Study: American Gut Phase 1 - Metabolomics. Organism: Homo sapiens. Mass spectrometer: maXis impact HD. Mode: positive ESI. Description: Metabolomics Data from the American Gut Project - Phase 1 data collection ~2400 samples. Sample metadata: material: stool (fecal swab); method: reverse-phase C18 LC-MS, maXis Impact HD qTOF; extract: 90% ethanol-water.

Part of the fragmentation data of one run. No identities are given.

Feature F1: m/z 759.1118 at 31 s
m/z 121.0644 intensidad 27
m/z 138.0906 intensidad 43
m/z 139.0941 intensidad 8
m/z 393.9645 intensidad 2
m/z 415.9792 intensidad 2
m/z 475.9836 intensidad 2
m/z 477.9905 intensidad 5
m/z 558.0189 intensidad 3
m/z 622.0302 intensidad 100
m/z 623.0306 intensidad 12

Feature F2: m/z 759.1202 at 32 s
m/z 121.0643 intensidad 34
m/z 122.0699 intensidad 3
m/z 138.0911 intensidad 41
m/z 139.0958 intensidad 4
m/z 287.9457 intensidad 2
m/z 331.9555 intensidad 3
m/z 413.9795 intensidad 3
m/z 475.9963 intensidad 4
m/z 477.9937 intensidad 2
m/z 540.0077 intensidad 6
m/z 558.0135 intensidad 3
m/z 622.0275 intensidad 100
m/z 623.0324 intensidad 11
m/z 624.0219 intensidad 3

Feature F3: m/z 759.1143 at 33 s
m/z 121.0644 intensidad 27
m/z 138.0911 intensidad 31
m/z 139.0949 intensidad 4
m/z 269.9369 intensidad 2
m/z 331.9561 intensidad 3
m/z 351.9584 intensidad 2
m/z 540.0030 intensidad 8
m/z 622.0291 intensidad 100
m/z 623.0352 intensidad 12

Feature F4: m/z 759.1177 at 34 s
m/z 121.0635 intensidad 23
m/z 122.0676 intensidad 2
m/z 138.0914 intensidad 40
m/z 139.0952 intensidad 3
m/z 415.9741 intensidad 2
m/z 475.9934 intensidad 4
m/z 477.9904 intensidad 4
m/z 540.0045 intensidad 6
m/z 558.0153 intensidad 2
m/z 622.0274 intensidad 100
m/z 623.0300 intensidad 16
m/z 624.0314 intensidad 4

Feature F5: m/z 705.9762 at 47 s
m/z 207.9748 intensidad 8
m/z 244.8904 intensidad 7
m/z 296.8774 intensidad 8
m/z 306.8062 intensidad 6
m/z 309.1539 intensidad 5
m/z 334.9426 intensidad 8
m/z 354.9210 intensidad 5
m/z 372.8445 intensidad 6
m/z 400.9561 intensidad 11
m/z 424.9077 intensidad 8
m/z 465.0057 intensidad 6
m/z 510.8500 intensidad 6
m/z 511.9247 intensidad 7
m/z 550.9050 intensidad 6
m/z 601.9092 intensidad 7
m/z 602.0187 intensidad 16
m/z 603.0259 intensidad 7
m/z 644.0133 intensidad 100
m/z 645.0250 intensidad 13
m/z 686.9899 intensidad 6
m/z 697.9591 intensidad 6
m/z 705.9808 intensidad 33

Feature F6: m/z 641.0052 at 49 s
m/z 141.9777 intensidad 25
m/z 387.8967 intensidad 28
m/z 483.9848 intensidad 31
m/z 487.7906 intensidad 23
m/z 530.0046 intensidad 45
m/z 535.0366 intensidad 27
m/z 558.0292 intensidad 27
m/z 568.0349 intensidad 37
m/z 582.6893 intensidad 28
m/z 601.9843 intensidad 25
m/z 603.0176 intensidad 24
m/z 623.0286 intensidad 25
m/z 641.0013 intensidad 100

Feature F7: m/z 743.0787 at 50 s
m/z 281.1036 intensidad 8
m/z 339.9240 intensidad 7
m/z 418.8253 intensidad 11
m/z 464.9489 intensidad 12
m/z 486.1962 intensidad 7
m/z 523.9366 intensidad 6
m/z 611.0292 intensidad 6
m/z 621.8676 intensidad 8
m/z 622.0349 intensidad 8
m/z 624.1384 intensidad 5
m/z 628.8230 intensidad 6
m/z 643.8463 intensidad 6
m/z 644.0142 intensidad 100
m/z 644.9984 intensidad 30
m/z 645.0463 intensidad 7
m/z 706.9909 intensidad 7

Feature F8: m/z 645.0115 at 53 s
m/z 196.0018 intensidad 17
m/z 363.9349 intensidad 15
m/z 364.8342 intensidad 29
m/z 388.0042 intensidad 18
m/z 408.1728 intensidad 16
m/z 408.2918 intensidad 17
m/z 439.1312 intensidad 19
m/z 447.0294 intensidad 14
m/z 493.2340 intensidad 18
m/z 505.0513 intensidad 13
m/z 542.7995 intensidad 17
m/z 557.4316 intensidad 24
m/z 579.8577 intensidad 18
m/z 586.0530 intensidad 33
m/z 610.2039 intensidad 18
m/z 635.7625 intensidad 16
m/z 642.7975 intensidad 24
m/z 643.0673 intensidad 12
m/z 643.3379 intensidad 12
m/z 645.0135 intensidad 100

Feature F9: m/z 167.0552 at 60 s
m/z 84.9593 intensidad 4
m/z 120.0807 intensidad 100
m/z 121.0839 intensidad 11
m/z 131.0496 intensidad 4
m/z 149.0605 intensidad 3
m/z 167.0547 intensidad 8

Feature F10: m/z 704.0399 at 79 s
m/z 212.9162 intensidad 9
m/z 372.7669 intensidad 9
m/z 372.9656 intensidad 6
m/z 388.1574 intensidad 9
m/z 400.0588 intensidad 10
m/z 431.9059 intensidad 6
m/z 438.2920 intensidad 6
m/z 438.9933 intensidad 6
m/z 457.0012 intensidad 6
m/z 497.9909 intensidad 6
m/z 542.0045 intensidad 7
m/z 553.5307 intensidad 8
m/z 582.0080 intensidad 11
m/z 583.0327 intensidad 6
m/z 602.0144 intensidad 30
m/z 603.0387 intensidad 14
m/z 634.9328 intensidad 7
m/z 644.0059 intensidad 100
m/z 645.0294 intensidad 25
m/z 659.0037 intensidad 6
m/z 684.8503 intensidad 7
m/z 685.0151 intensidad 7

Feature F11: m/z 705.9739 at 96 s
m/z 230.9404 intensidad 7
m/z 265.9490 intensidad 6
m/z 267.9445 intensidad 8
m/z 281.9207 intensidad 6
m/z 300.9888 intensidad 14
m/z 353.9593 intensidad 5
m/z 423.1190 intensidad 6
m/z 436.9474 intensidad 6
m/z 455.9860 intensidad 6
m/z 457.9935 intensidad 9
m/z 476.9754 intensidad 8
m/z 516.7843 intensidad 14
m/z 582.0079 intensidad 9
m/z 602.0087 intensidad 20
m/z 615.8500 intensidad 6
m/z 644.0076 intensidad 100
m/z 645.0106 intensidad 19
m/z 645.0701 intensidad 9
m/z 648.8476 intensidad 8
m/z 656.6687 intensidad 7
m/z 705.9839 intensidad 26

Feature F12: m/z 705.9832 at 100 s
m/z 299.0813 intensidad 7
m/z 300.8437 intensidad 5
m/z 373.9615 intensidad 5
m/z 387.0115 intensidad 5
m/z 422.9503 intensidad 5
m/z 433.9102 intensidad 5
m/z 533.8945 intensidad 7
m/z 549.0959 intensidad 6
m/z 565.9810 intensidad 4
m/z 573.8948 intensidad 5
m/z 581.9907 intensidad 4
m/z 582.0233 intensidad 5
m/z 602.0275 intensidad 11
m/z 615.7526 intensidad 7
m/z 643.2422 intensidad 5
m/z 643.9390 intensidad 5
m/z 644.0139 intensidad 100
m/z 645.0159 intensidad 21
m/z 646.0227 intensidad 10
m/z 686.9857 intensidad 7
m/z 688.0452 intensidad 8
m/z 705.9775 intensidad 37

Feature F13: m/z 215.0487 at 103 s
m/z 84.9614 intensidad 100
m/z 169.9360 intensidad 81
m/z 174.9936 intensidad 60
m/z 181.0351 intensidad 77
m/z 198.0194 intensidad 48
m/z 199.1435 intensidad 67

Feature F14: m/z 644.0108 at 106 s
m/z 156.0095 intensidad 4
m/z 248.9131 intensidad 4
m/z 248.9384 intensidad 5
m/z 272.9463 intensidad 4
m/z 312.8770 intensidad 3
m/z 331.9438 intensidad 3
m/z 386.8165 intensidad 4
m/z 459.9775 intensidad 4
m/z 554.8932 intensidad 4
m/z 562.0117 intensidad 3
m/z 582.0206 intensidad 2
m/z 601.7561 intensidad 3
m/z 602.0168 intensidad 5
m/z 604.0180 intensidad 4
m/z 608.8776 intensidad 4
m/z 636.0297 intensidad 3
m/z 640.9971 intensidad 17
m/z 642.2789 intensidad 3
m/z 644.0140 intensidad 100

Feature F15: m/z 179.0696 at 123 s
m/z 119.0520 intensidad 100
m/z 144.9407 intensidad 32
m/z 150.0191 intensidad 17
m/z 157.9581 intensidad 25

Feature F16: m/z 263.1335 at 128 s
m/z 173.0838 intensidad 3
m/z 218.0301 intensidad 4
m/z 236.8736 intensidad 3
m/z 239.0197 intensidad 4
m/z 252.7593 intensidad 3
m/z 260.7156 intensidad 3
m/z 261.1295 intensidad 100
m/z 263.1347 intensidad 29

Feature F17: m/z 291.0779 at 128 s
m/z 86.0583 intensidad 6
m/z 132.0672 intensidad 7
m/z 132.9774 intensidad 6
m/z 133.0294 intensidad 7
m/z 151.0225 intensidad 7
m/z 159.0323 intensidad 6
m/z 165.0182 intensidad 8
m/z 165.0634 intensidad 9
m/z 221.0662 intensidad 18
m/z 222.0144 intensidad 7
m/z 228.2017 intensidad 6
m/z 230.1156 intensidad 6
m/z 234.0575 intensidad 7
m/z 252.0809 intensidad 7
m/z 257.1357 intensidad 7
m/z 267.0475 intensidad 11
m/z 273.0869 intensidad 6
m/z 275.0699 intensidad 7
m/z 275.1100 intensidad 7
m/z 285.9828 intensidad 9
m/z 289.0894 intensidad 100
m/z 291.0810 intensidad 58

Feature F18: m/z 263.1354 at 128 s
m/z 203.0691 intensidad 2
m/z 231.0467 intensidad 2
m/z 261.1295 intensidad 100
m/z 261.1790 intensidad 2
m/z 263.1346 intensidad 33

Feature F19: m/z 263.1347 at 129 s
m/z 261.1315 intensidad 100
m/z 263.1342 intensidad 26

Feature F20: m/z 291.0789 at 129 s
m/z 172.0344 intensidad 4
m/z 174.9995 intensidad 8
m/z 177.0388 intensidad 3
m/z 179.0725 intensidad 6
m/z 182.0485 intensidad 5
m/z 203.0215 intensidad 5
m/z 221.0688 intensidad 10
m/z 225.0618 intensidad 6
m/z 227.1972 intensidad 8
m/z 231.0808 intensidad 4
m/z 233.0857 intensidad 4
m/z 233.1537 intensidad 5
m/z 243.1432 intensidad 5
m/z 248.0825 intensidad 6
m/z 250.9563 intensidad 4
m/z 250.9816 intensidad 5
m/z 261.0860 intensidad 6
m/z 268.0338 intensidad 5
m/z 273.0843 intensidad 5
m/z 289.0909 intensidad 100
m/z 291.0829 intensidad 51

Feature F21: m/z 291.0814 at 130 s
m/z 149.0833 intensidad 4
m/z 159.1185 intensidad 4
m/z 177.0435 intensidad 6
m/z 193.1079 intensidad 5
m/z 195.0557 intensidad 5
m/z 202.9676 intensidad 5
m/z 221.0482 intensidad 4
m/z 228.0112 intensidad 4
m/z 231.0284 intensidad 5
m/z 231.0863 intensidad 5
m/z 232.9413 intensidad 5
m/z 232.9797 intensidad 4
m/z 233.0468 intensidad 5
m/z 244.0074 intensidad 5
m/z 246.0374 intensidad 4
m/z 247.0945 intensidad 6
m/z 251.0790 intensidad 4
m/z 255.1521 intensidad 4
m/z 259.0586 intensidad 6
m/z 272.1897 intensidad 5
m/z 273.1140 intensidad 7
m/z 289.0891 intensidad 100

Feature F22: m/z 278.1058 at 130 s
m/z 84.0472 intensidad 8
m/z 135.0267 intensidad 8
m/z 141.0647 intensidad 8
m/z 165.0335 intensidad 7
m/z 195.0907 intensidad 5
m/z 205.1019 intensidad 6
m/z 207.0461 intensidad 7
m/z 207.1044 intensidad 7
m/z 213.9368 intensidad 5
m/z 216.0990 intensidad 5
m/z 232.0346 intensidad 6
m/z 239.0843 intensidad 6
m/z 243.1163 intensidad 8
m/z 258.0724 intensidad 9
m/z 273.9073 intensidad 8
m/z 275.1223 intensidad 10
m/z 276.0827 intensidad 14
m/z 276.1119 intensidad 100

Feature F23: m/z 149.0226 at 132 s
m/z 99.0086 intensidad 7
m/z 121.0358 intensidad 19
m/z 126.0413 intensidad 8
m/z 138.9973 intensidad 8
m/z 149.0219 intensidad 100

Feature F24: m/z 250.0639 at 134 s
m/z 92.0477 intensidad 5
m/z 93.0573 intensidad 1
m/z 95.0590 intensidad 4
m/z 108.0436 intensidad 3
m/z 117.0712 intensidad 2
m/z 156.0107 intensidad 31
m/z 156.9444 intensidad 1
m/z 157.0090 intensidad 4
m/z 158.0062 intensidad 4
m/z 168.0797 intensidad 2
m/z 169.0756 intensidad 2
m/z 184.0364 intensidad 2
m/z 184.0881 intensidad 15
m/z 185.0957 intensidad 3
m/z 191.0350 intensidad 1
m/z 198.0749 intensidad 2
m/z 209.9379 intensidad 1
m/z 220.2175 intensidad 1
m/z 223.0301 intensidad 1
m/z 232.0983 intensidad 1
m/z 237.1265 intensidad 2
m/z 250.0635 intensidad 100

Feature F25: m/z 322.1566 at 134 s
m/z 84.9590 intensidad 3
m/z 112.1119 intensidad 5
m/z 135.0435 intensidad 4
m/z 167.1318 intensidad 4
m/z 185.0550 intensidad 5
m/z 188.0735 intensidad 5
m/z 204.0008 intensidad 3
m/z 204.9343 intensidad 3
m/z 240.9460 intensidad 4
m/z 253.0916 intensidad 6
m/z 263.0863 intensidad 5
m/z 265.0399 intensidad 5
m/z 265.8404 intensidad 4
m/z 302.0462 intensidad 5
m/z 303.1424 intensidad 100
m/z 303.1848 intensidad 6
m/z 304.1429 intensidad 12
m/z 306.1418 intensidad 3
m/z 306.2135 intensidad 4
m/z 317.1693 intensidad 4
m/z 320.1326 intensidad 4
m/z 322.1530 intensidad 29

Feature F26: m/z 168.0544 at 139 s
m/z 84.9577 intensidad 11
m/z 86.9751 intensidad 7
m/z 89.0616 intensidad 8
m/z 117.0296 intensidad 8
m/z 121.0991 intensidad 15
m/z 125.9887 intensidad 9
m/z 133.9369 intensidad 8
m/z 135.9010 intensidad 5
m/z 136.0478 intensidad 8
m/z 147.0318 intensidad 8
m/z 148.0583 intensidad 13
m/z 150.0969 intensidad 13
m/z 165.0409 intensidad 10
m/z 168.0549 intensidad 100

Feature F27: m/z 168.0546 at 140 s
m/z 84.9595 intensidad 14
m/z 89.0633 intensidad 7
m/z 100.9923 intensidad 6
m/z 117.0399 intensidad 8
m/z 124.0859 intensidad 7
m/z 125.0890 intensidad 12
m/z 126.0478 intensidad 15
m/z 143.9940 intensidad 6
m/z 148.0565 intensidad 9
m/z 150.9890 intensidad 4
m/z 153.0619 intensidad 5
m/z 163.0298 intensidad 6
m/z 168.0521 intensidad 100

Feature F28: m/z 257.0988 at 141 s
m/z 163.8943 intensidad 5
m/z 179.0525 intensidad 3
m/z 212.0755 intensidad 7
m/z 216.9055 intensidad 5
m/z 222.0128 intensidad 5
m/z 234.0650 intensidad 5
m/z 239.1527 intensidad 17
m/z 253.0470 intensidad 4
m/z 257.1005 intensidad 100

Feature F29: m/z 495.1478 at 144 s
m/z 162.0337 intensidad 7
m/z 165.1996 intensidad 5
m/z 172.9582 intensidad 8
m/z 184.9577 intensidad 7
m/z 198.0006 intensidad 11
m/z 216.9359 intensidad 7
m/z 240.0907 intensidad 7
m/z 240.9875 intensidad 5
m/z 253.1560 intensidad 7
m/z 265.0510 intensidad 8
m/z 278.1539 intensidad 6
m/z 375.1924 intensidad 15
m/z 376.1798 intensidad 5
m/z 394.2070 intensidad 6
m/z 406.1296 intensidad 6
m/z 435.1194 intensidad 5
m/z 451.0757 intensidad 8
m/z 461.1407 intensidad 6
m/z 471.4348 intensidad 7
m/z 476.1756 intensidad 6
m/z 493.1372 intensidad 6
m/z 495.1464 intensidad 100

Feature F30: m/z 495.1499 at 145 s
m/z 124.9967 intensidad 4
m/z 175.1438 intensidad 6
m/z 197.1329 intensidad 5
m/z 201.0971 intensidad 5
m/z 211.0332 intensidad 5
m/z 216.1015 intensidad 5
m/z 279.1847 intensidad 5
m/z 331.1715 intensidad 8
m/z 336.1730 intensidad 5
m/z 359.9778 intensidad 5
m/z 366.0248 intensidad 5
m/z 375.1042 intensidad 6
m/z 393.2113 intensidad 4
m/z 435.0065 intensidad 9
m/z 439.0726 intensidad 5
m/z 448.0482 intensidad 4
m/z 463.9967 intensidad 4
m/z 475.9090 intensidad 5
m/z 479.2251 intensidad 9
m/z 493.1677 intensidad 10
m/z 493.2333 intensidad 7
m/z 495.1470 intensidad 100
